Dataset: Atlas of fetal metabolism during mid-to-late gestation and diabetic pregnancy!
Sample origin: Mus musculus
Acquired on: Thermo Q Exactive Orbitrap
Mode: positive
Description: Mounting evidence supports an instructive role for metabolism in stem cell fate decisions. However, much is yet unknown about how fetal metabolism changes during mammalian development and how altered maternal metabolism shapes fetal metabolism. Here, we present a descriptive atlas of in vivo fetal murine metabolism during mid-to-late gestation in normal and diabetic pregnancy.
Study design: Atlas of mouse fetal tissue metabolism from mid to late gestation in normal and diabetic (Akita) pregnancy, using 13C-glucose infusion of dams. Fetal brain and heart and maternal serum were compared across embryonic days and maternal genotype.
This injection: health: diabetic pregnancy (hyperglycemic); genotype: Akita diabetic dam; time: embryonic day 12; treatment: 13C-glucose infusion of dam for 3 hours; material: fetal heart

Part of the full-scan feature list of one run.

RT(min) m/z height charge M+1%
26.77 200.2369 9.6e3 - -
26.77 214.2164 6.9e3 - -
26.77 157.1334 4.9e3 - -
26.77 247.2262 4.8e3 - -
26.77 596.2897 4.6e3 - -
26.77 406.2018 4.3e3 - -
26.77 333.1886 3.8e3 - -
26.83 468.3882 5.5e3 - -
26.83 254.1494 4.9e3 - -
26.83 91.0547 4.5e3 - -
26.83 124.0393 4.2e3 - -
26.88 346.0308 4.5e3 - -
26.94 421.1724 3.8e3 - -
27.00 187.2247 5.9e3 - -
27.00 223.1688 4.6e3 - -
27.06 212.0750 1.1e4 - -
27.06 410.1831 5.7e3 - -
27.06 142.9480 4.1e3 - -
27.06 342.1692 3.9e3 - -
27.11 129.0658 4.5e3 - -
27.11 125.0961 4.4e3 - -
27.11 281.2661 4.3e3 - -
27.11 231.1587 4.3e3 - -
27.11 139.0865 4.0e3 - -
27.11 195.1128 3.9e3 - -
27.11 153.0505 3.8e3 - -
27.17 331.1728 5.3e3 - -
27.17 110.0603 4.3e3 - -
27.17 162.1124 4.0e3 - -
27.34 252.2062 5.2e3 - -
27.40 154.9901 2.4e4 - -
27.40 241.2160 4.5e3 - -
27.40 194.1288 4.5e3 - -
27.46 156.1382 4.0e3 - -
27.57 89.0714 4.1e3 - -
27.57 380.3360 3.9e3 - -
27.62 212.1743 1.7e4 - -
